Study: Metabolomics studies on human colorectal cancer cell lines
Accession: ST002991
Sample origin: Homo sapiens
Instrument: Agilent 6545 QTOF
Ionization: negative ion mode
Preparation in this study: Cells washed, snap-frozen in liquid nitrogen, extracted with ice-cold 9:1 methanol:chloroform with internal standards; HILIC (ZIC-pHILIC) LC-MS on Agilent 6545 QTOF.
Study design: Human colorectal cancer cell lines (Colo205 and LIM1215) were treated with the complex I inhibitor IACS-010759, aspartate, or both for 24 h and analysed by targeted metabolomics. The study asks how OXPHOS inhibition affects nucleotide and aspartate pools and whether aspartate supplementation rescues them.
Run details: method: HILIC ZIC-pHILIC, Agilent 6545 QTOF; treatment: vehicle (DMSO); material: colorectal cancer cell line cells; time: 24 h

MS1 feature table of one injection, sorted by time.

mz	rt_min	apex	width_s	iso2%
131.060	16.34	3.5e3	15	-
326.037	16.36	3.6e3	12	-
233.039	16.36	3.5e3	101	-
120.054	16.37	8.2e3	66	-
89.037	16.37	7.9e3	18	-
130.051	16.37	3.7e3	13	-
563.176	16.37	2.9e3	13	-
430.155	16.37	2.3e3	9	-
180.026	16.37	2.3e3	11	-
359.118	16.37	2.3e3	9	-
71.014	16.38	8.8e3	39	-
179.073	16.38	7.4e3	8	-
372.020	16.38	4.8e3	18	-
71.025	16.38	4.6e3	18	-
585.160	16.38	3.1e3	9	-
311.110	16.38	2.3e3	10	-
231.117	16.39	4.5e3	9	-
372.043	16.39	2.6e3	13	-
257.076	16.39	2.4e3	21	-
607.140	16.39	2.3e3	13	-
366.013	16.39	2.1e3	21	-
350.039	16.40	1.1e4	24	-
458.202	16.40	4.8e3	11	-
417.186	16.40	4.8e3	30	-
113.037	16.40	4.5e3	34	-
121.029	16.40	4.5e3	22	-
259.056	16.40	3.5e3	13	-
60.019	16.40	2.7e3	28	-
469.095	16.40	2.4e3	17	-
231.097	16.41	9.8e3	12	-
165.019	16.41	9.1e3	21	-
242.074	16.42	6.5e3	32	-
350.060	16.42	5.9e3	24	-
472.157	16.42	3.6e3	12	-
372.097	16.42	2.2e3	37	-
483.732	16.42	2.2e3	9	-
477.733	16.42	2.1e3	5	-
361.028	16.43	5.8e3	9	-
95.953	16.43	2.8e3	16	-
161.061	16.45	6.9e3	32	-
302.098	16.45	4.8e3	14	-
701.085	16.45	3.8e3	17	-
314.063	16.45	2.8e3	13	-
252.033	16.45	2.4e3	18	-
194.905	16.45	2.1e3	7	-
360.009	16.46	3.2e3	18	-
491.078	16.46	2.5e3	11	-
1008.166	16.47	3.9e3	16	-
695.076	16.47	2.8e3	18	-
1030.146	16.47	2.7e3	17	-
300.001	16.47	2.4e3	16	-
517.065	16.47	2.2e3	9	-
252.014	16.48	5.1e3	18	-
680.106	16.48	3.4e3	18	-
208.028	16.48	3.3e3	18	-
302.120	16.48	2.5e3	10	-
362.008	16.48	2.5e3	21	-
717.087	16.48	2.1e3	14	-
252.060	16.48	2.1e3	14	-
283.029	16.49	9.5e3	32	-
283.049	16.49	4.9e3	31	-
344.036	16.49	4.2e3	22	-
342.024	16.49	3.5e3	20	-
673.095	16.49	3.0e3	17	-
208.045	16.49	2.5e3	8	-
328.904	16.49	2.4e3	36	-
651.116	16.50	3.5e3	10	-
330.057	16.50	3.1e3	24	-
342.046	16.50	2.3e3	15	-
144.066	16.51	6.2e3	20	-
488.025	16.51	4.3e3	17	-
282.034	16.51	3.0e3	33	-
236.077	16.51	2.3e3	24	-
100.077	16.51	2.3e3	13	-
112.053	16.51	2.2e3	11	-
170.046	16.52	5.0e3	20	-
302.044	16.52	3.5e3	16	-
966.202	16.52	2.9e3	14	-
231.081	16.54	9.0e3	11	-
210.106	16.54	3.6e3	9	-
987.187	16.54	2.7e3	14	-
170.062	16.54	2.4e3	13	-
116.034	16.54	2.2e3	20	-
494.991	16.54	2.2e3	7	-
942.221	16.55	6.9e3	14	-
352.097	16.55	6.5e3	13	-
216.098	16.55	4.2e3	21	-
289.068	16.55	3.6e3	22	-
238.079	16.55	2.3e3	16	-
160.007	16.56	1.1e4	20	-
99.057	16.56	7.6e3	21	-
141.067	16.56	5.0e3	20	-
410.049	16.56	3.6e3	19	-
659.153	16.56	3.1e3	10	-
561.875	16.56	2.7e3	46	-
481.107	16.56	2.5e3	20	-
329.115	16.56	2.2e3	5	-
329.060	16.57	6.8e3	22	-
329.089	16.57	5.9e3	53	-
986.184	16.57	5.9e3	16	-
153.067	16.57	5.7e3	16	-
197.056	16.57	5.4e3	21	-
659.139	16.57	3.6e3	14	-
153.082	16.57	3.0e3	20	-
181.078	16.57	2.1e3	13	-
964.203	16.58	9.7e3	14	-
145.076	16.58	3.5e3	14	-
611.141	16.58	3.4e3	14	-
226.082	16.58	3.4e3	19	-
199.072	16.58	3.0e3	22	-
943.223	16.58	3.0e3	14	-
198.105	16.58	2.9e3	20	-
197.073	16.58	2.8e3	22	-
322.089	16.58	2.4e3	23	-
810.172	16.58	2.2e3	15	-
210.088	16.59	7.8e3	21	-
321.107	16.59	6.2e3	16	-
155.083	16.59	6.1e3	21	-
177.050	16.59	5.0e3	22	-
366.130	16.59	4.4e3	5	-
309.038	16.59	3.6e3	16	-
304.153	16.59	3.3e3	7	-
295.022	16.59	2.9e3	18	-
313.034	16.59	2.5e3	18	-
199.091	16.59	2.3e3	24	-
116.017	16.59	2.1e3	13	-
262.087	16.60	6.1e3	18	-
160.023	16.60	5.2e3	22	-
210.106	16.60	4.2e3	11	-
99.069	16.60	3.9e3	20	-
152.534	16.60	3.7e3	11	-
310.078	16.60	3.7e3	18	-
366.041	16.60	3.4e3	18	-
171.077	16.60	2.8e3	21	-
155.097	16.62	3.3e3	22	-
494.124	16.62	2.7e3	15	-
184.125	16.62	2.4e3	18	-
87.069	16.62	2.1e3	18	-
228.116	16.63	7.6e3	20	-
130.062	16.63	5.9e3	27	-
87.057	16.63	4.9e3	18	-
112.040	16.63	2.7e3	23	-
288.994	16.63	2.5e3	27	-
255.081	16.63	2.4e3	22	-
177.034	16.64	1.0e4	20	-
288.086	16.64	9.4e3	18	-
254.097	16.64	8.1e3	20	-
260.107	16.64	6.8e3	21	-
185.057	16.64	4.3e3	18	-
181.061	16.64	3.6e3	23	-
529.044	16.64	3.5e3	20	-
86.025	16.65	3.3e3	29	-
141.081	16.65	3.1e3	18	-
101.072	16.65	2.9e3	17	-
204.054	16.65	2.5e3	9	-
329.119	16.65	2.2e3	3	-
261.072	16.66	7.2e3	20	-
261.091	16.66	4.4e3	22	-
130.076	16.66	3.3e3	24	-
242.097	16.66	3.2e3	25	-
198.088	16.67	5.6e3	21	-
184.109	16.67	4.5e3	20	-
243.061	16.67	4.2e3	22	-
262.105	16.67	3.4e3	20	-
243.081	16.67	2.8e3	22	-
200.056	16.67	2.4e3	22	-
185.074	16.67	2.1e3	20	-
1147.267	16.68	2.6e3	9	-
818.205	16.69	7.4e3	9	19
1125.286	16.69	3.2e3	9	33
862.169	16.69	2.9e3	10	-
206.030	16.69	2.4e3	16	-
796.223	16.71	8.2e3	9	22
206.012	16.71	4.8e3	14	-
840.185	16.71	4.5e3	9	-
152.043	16.71	2.3e3	18	-
162.039	16.73	1.0e4	16	-
979.285	16.73	2.8e3	7	-
444.997	16.73	2.4e3	7	-
468.152	16.73	2.2e3	16	-
494.993	16.73	2.2e3	9	-
511.123	16.74	8.4e3	13	17
205.052	16.74	2.7e3	34	-
111.001	16.74	2.6e3	47	-
603.984	16.74	2.4e3	7	-
344.999	16.74	2.3e3	45	-
1023.248	16.74	2.2e3	9	-
489.141	16.75	1.0e4	12	12
326.031	16.75	4.4e3	37	-
265.082	16.75	4.2e3	18	-
511.148	16.75	4.1e3	14	-
86.011	16.75	3.6e3	4	-
1001.267	16.75	3.2e3	9	-
310.122	16.75	2.6e3	26	-
326.051	16.75	2.5e3	15	-
416.111	16.75	2.2e3	11	-
468.127	16.76	4.7e3	14	-
533.104	16.76	3.7e3	12	-
273.111	16.76	3.1e3	4	-
204.052	16.76	3.1e3	12	-
111.000	16.76	2.7e3	26	-
313.127	16.76	2.5e3	11	-
60.019	16.76	2.4e3	18	-
322.035	16.76	2.3e3	17	-
267.071	16.76	2.3e3	11	-
138.001	16.76	2.1e3	30	-
694.187	16.77	4.6e3	9	-
295.093	16.77	2.6e3	16	-
877.249	16.77	2.3e3	9	-
118.952	16.78	3.3e3	20	-
175.024	16.78	2.3e3	18	-
245.063	16.81	3.0e3	13	-
260.036	16.81	2.2e3	16	-
100.986	16.81	2.1e3	16	-
449.105	16.82	2.8e3	14	-
154.061	16.82	2.1e3	10	-
331.000	16.83	2.7e3	8	-
161.049	16.84	5.5e3	4	-
373.082	16.84	3.2e3	63	-
427.124	16.84	2.8e3	12	-
136.961	16.84	2.2e3	16	-
280.034	16.85	6.4e3	11	-
548.188	16.86	3.7e3	11	-
245.067	16.86	3.6e3	7	-
280.054	16.86	3.2e3	11	-
122.906	16.86	3.2e3	17	-
180.968	16.86	2.3e3	6	-
180.951	16.87	4.7e3	16	-
122.998	16.89	1.0e4	19	-
152.012	16.89	7.9e3	16	-
60.994	16.89	7.0e3	21	-
174.947	16.89	6.1e3	3	-
534.158	16.89	4.5e3	11	-
61.003	16.89	3.7e3	22	-
85.041	16.89	3.3e3	39	-
717.222	16.89	2.4e3	9	-
123.993	16.90	1.1e4	19	-
152.027	16.90	3.6e3	18	-
89.043	16.90	3.1e3	6	-
174.962	16.91	3.5e3	3	-
394.997	16.91	3.5e3	9	-
86.012	16.91	3.3e3	5	-
365.124	16.91	2.4e3	13	-
183.062	16.92	3.1e3	20	-
351.093	16.93	7.3e3	14	-
864.276	16.93	4.0e3	11	-
695.241	16.94	3.4e3	11	-
351.115	16.94	3.2e3	15	-
842.292	16.94	2.6e3	9	-
167.051	16.95	7.4e3	4	-
494.991	16.95	2.1e3	6	-
659.228	16.96	3.7e3	11	-
681.211	16.98	8.1e3	12	11
1033.309	16.98	2.8e3	9	-
542.110	16.98	2.6e3	16	-
680.224	16.98	2.1e3	9	-
327.111	16.99	4.0e3	26	-
703.193	16.99	3.8e3	13	-
418.099	16.99	2.9e3	12	-
245.074	16.99	2.3e3	12	-
329.113	17.00	9.4e3	17	-
103.072	17.00	7.4e3	26	-
498.146	17.00	4.8e3	14	-
872.228	17.00	3.5e3	11	-
560.897	17.01	8.3e3	5	-
520.129	17.01	7.3e3	14	-
850.246	17.01	5.1e3	9	-
328.127	17.01	4.3e3	16	-
300.069	17.03	6.8e3	22	-
85.030	17.04	5.5e3	34	-
293.118	17.05	9.8e3	13	-
168.043	17.05	9.1e3	27	-
689.162	17.05	6.3e3	11	-
129.019	17.05	5.2e3	25	-
667.180	17.05	4.4e3	12	-
519.142	17.05	3.0e3	16	-
1067.043	17.07	7.1e3	20	-
272.086	17.07	2.1e3	8	-
711.145	17.08	3.4e3	12	-
338.066	17.08	2.4e3	14	-
327.132	17.08	2.3e3	24	-
84.046	17.09	3.5e3	28	-
193.035	17.09	2.4e3	28	-
294.101	17.09	2.4e3	16	-
337.082	17.10	8.1e3	13	-
506.094	17.10	2.8e3	14	-
104.061	17.10	2.7e3	14	-
688.180	17.10	2.4e3	7	-
528.079	17.11	5.8e3	12	-
444.995	17.11	2.2e3	21	-
120.053	17.12	3.6e3	7	-
394.996	17.12	2.8e3	13	-
314.116	17.13	9.2e3	18	-
130.051	17.13	7.2e3	20	-
359.065	17.13	5.3e3	7	-
100.041	17.13	3.8e3	22	-
697.111	17.13	2.4e3	9	-
292.133	17.14	4.9e3	18	-
595.055	17.14	4.2e3	12	-
527.095	17.14	3.4e3	11	-
719.098	17.14	2.2e3	9	-
292.114	17.16	9.6e3	18	-
336.077	17.16	7.5e3	14	-
617.042	17.16	4.3e3	14	-
361.005	17.16	4.1e3	5	-
175.060	17.16	2.3e3	19	-
130.065	17.17	3.2e3	16	-
418.098	17.17	3.0e3	18	-
639.019	17.17	2.7e3	14	-
550.059	17.17	2.2e3	11	-
484.062	17.18	3.7e3	9	-
506.039	17.19	3.0e3	9	-
320.010	17.19	2.4e3	23	-
108.025	17.19	2.2e3	16	-
315.044	17.20	2.8e3	11	-
358.059	17.20	2.5e3	11	-
594.070	17.20	2.3e3	15	-
315.023	17.21	5.1e3	11	-
293.041	17.22	9.2e3	11	-
293.060	17.22	4.9e3	14	-
427.046	17.22	4.3e3	6	-
361.007	17.22	4.2e3	21	-
483.075	17.22	3.5e3	9	-
336.100	17.22	3.3e3	5	-
504.128	17.22	3.2e3	12	-
651.124	17.22	2.1e3	9	-
271.059	17.23	3.8e3	7	-
335.093	17.23	3.6e3	11	-
291.151	17.23	3.0e3	11	-
313.112	17.25	1.0e4	13	-
560.897	17.25	8.1e3	3	-
167.060	17.25	8.0e3	14	-
448.002	17.25	5.9e3	19	-
272.084	17.25	2.4e3	14	-
156.030	17.26	5.5e3	19	-
313.133	17.26	4.6e3	11	-
108.013	17.26	4.2e3	20	-
573.016	17.26	3.5e3	13	-
156.046	17.26	3.1e3	19	-
207.036	17.26	3.0e3	17	-
109.054	17.26	2.9e3	18	-
320.022	17.26	2.4e3	6	-
125.023	17.27	8.2e3	5	-
101.072	17.27	7.8e3	18	-
460.107	17.27	2.3e3	11	-
109.041	17.28	6.6e3	20	-
594.993	17.28	4.1e3	11	-
101.084	17.28	3.9e3	18	-
616.057	17.28	3.0e3	16	-
108.025	17.28	2.5e3	3	-
82.030	17.28	2.3e3	26	-
307.099	17.28	2.1e3	20	-
291.130	17.29	5.4e3	13	-
239.157	17.29	2.8e3	87	-
89.042	17.29	2.3e3	18	-
482.089	17.29	2.2e3	10	-
292.077	17.30	7.4e3	12	-
319.048	17.30	4.7e3	12	-
314.039	17.30	2.8e3	11	-
319.026	17.31	9.3e3	12	10
394.975	17.31	5.5e3	383	-
439.054	17.31	2.6e3	7	-
133.047	17.33	5.1e3	22	-
81.964	17.33	2.8e3	22	-
270.096	17.34	5.4e3	16	-
428.025	17.34	2.9e3	26	-
796.102	17.34	2.6e3	12	-
304.089	17.35	6.8e3	12	-
115.017	17.35	4.4e3	22	-
80.966	17.35	2.2e3	42	-
818.083	17.35	2.1e3	15	-
1046.008	17.36	3.7e3	24	-
273.004	17.36	2.4e3	18	-
629.063	17.37	4.7e3	6	-
300.071	17.37	3.7e3	12	-
114.033	17.37	2.9e3	28	-
114.020	17.38	5.8e3	26	-
87.009	17.38	2.6e3	20	-
444.994	17.38	2.2e3	6	-
417.095	17.40	7.9e3	5	-
279.026	17.40	6.0e3	18	-
267.071	17.42	1.0e4	21	-
115.004	17.42	8.6e3	18	-
81.954	17.42	5.0e3	21	-
494.992	17.42	2.5e3	21	-
271.022	17.43	6.8e3	19	-
487.098	17.43	3.4e3	20	-
900.062	17.43	2.6e3	14	-
313.043	17.44	2.6e3	16	-
753.068	17.45	1.0e4	17	-
922.045	17.45	3.8e3	13	-
279.045	17.45	3.0e3	17	-
345.002	17.45	2.4e3	30	-
267.090	17.46	5.6e3	18	-
231.004	17.46	2.6e3	22	-
155.962	17.47	2.1e3	11	-
775.050	17.48	1.0e4	17	17
224.023	17.48	7.8e3	14	-
154.012	17.48	5.2e3	19	-
754.069	17.48	2.8e3	15	-
